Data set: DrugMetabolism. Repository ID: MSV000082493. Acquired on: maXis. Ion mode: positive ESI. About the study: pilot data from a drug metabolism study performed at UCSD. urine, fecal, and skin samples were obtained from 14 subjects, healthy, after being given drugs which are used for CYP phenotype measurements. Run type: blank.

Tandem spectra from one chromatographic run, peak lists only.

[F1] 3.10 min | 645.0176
565.845 (int. 999)
498.783 (int. 666)
567.064 (int. 607)
542.150 (int. 588)
522.888 (int. 510)
382.876 (int. 490)
514.849 (int. 490)
287.193 (int. 431)
357.940 (int. 431)
448.898 (int. 411)
407.050 (int. 392)
467.016 (int. 372)
475.030 (int. 353)
534.979 (int. 353)
580.826 (int. 313)
620.949 (int. 313)

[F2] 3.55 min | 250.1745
250.176 (int. 999)
214.086 (int. 122)
211.053 (int. 104)
233.113 (int. 89)
210.961 (int. 86)
223.130 (int. 75)
171.084 (int. 63)
235.081 (int. 57)
231.138 (int. 54)

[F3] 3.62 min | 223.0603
201.060 (int. 999)
208.026 (int. 550)
191.006 (int. 500)

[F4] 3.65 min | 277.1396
277.142 (int. 999)
275.005 (int. 62)
260.236 (int. 55)
171.131 (int. 52)
80.949 (int. 48)
215.139 (int. 48)
255.016 (int. 48)
99.986 (int. 45)
275.288 (int. 43)
84.957 (int. 42)

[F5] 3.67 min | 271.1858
271.186 (int. 999)
256.261 (int. 203)
226.105 (int. 91)
226.187 (int. 79)
212.942 (int. 73)
240.224 (int. 71)
249.734 (int. 71)
185.085 (int. 59)
228.914 (int. 59)
209.116 (int. 55)
123.006 (int. 53)

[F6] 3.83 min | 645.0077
645.012 (int. 999)
276.826 (int. 594)
226.960 (int. 567)
395.320 (int. 567)
471.904 (int. 540)
316.934 (int. 472)
322.889 (int. 432)
581.019 (int. 432)
457.811 (int. 405)
593.970 (int. 405)
264.874 (int. 378)
478.726 (int. 378)
401.017 (int. 364)
491.856 (int. 364)
537.822 (int. 364)
625.098 (int. 364)
409.227 (int. 351)
220.968 (int. 337)
508.840 (int. 324)
615.942 (int. 311)
99.983 (int. 283)
449.056 (int. 283)
472.804 (int. 270)
505.774 (int. 270)
549.701 (int. 256)
641.388 (int. 216)

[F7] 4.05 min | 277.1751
277.173 (int. 999)
80.946 (int. 112)
99.992 (int. 99)
265.084 (int. 94)
233.158 (int. 86)
252.007 (int. 86)
236.931 (int. 81)
253.005 (int. 61)

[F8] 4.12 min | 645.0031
482.665 (int. 999)
618.965 (int. 817)
206.890 (int. 749)
259.970 (int. 749)
328.061 (int. 749)
397.079 (int. 727)
484.793 (int. 704)
560.987 (int. 613)
620.080 (int. 567)
548.197 (int. 500)
334.208 (int. 477)
480.747 (int. 477)
592.846 (int. 477)
471.101 (int. 431)
549.859 (int. 431)
361.733 (int. 409)
521.881 (int. 386)
604.725 (int. 363)

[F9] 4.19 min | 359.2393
359.237 (int. 999)
298.968 (int. 77)
340.276 (int. 67)
213.956 (int. 59)
335.833 (int. 58)
168.112 (int. 43)
245.068 (int. 38)
343.188 (int. 32)

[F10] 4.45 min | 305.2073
305.205 (int. 999)
163.108 (int. 78)
178.905 (int. 71)
226.840 (int. 61)
243.137 (int. 37)
184.835 (int. 34)

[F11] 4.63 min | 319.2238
319.219 (int. 999)
140.919 (int. 105)
287.018 (int. 82)
277.177 (int. 50)

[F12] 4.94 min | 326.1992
96.089 (int. 999)
207.216 (int. 839)
299.241 (int. 779)
302.895 (int. 659)
196.978 (int. 579)
311.063 (int. 380)
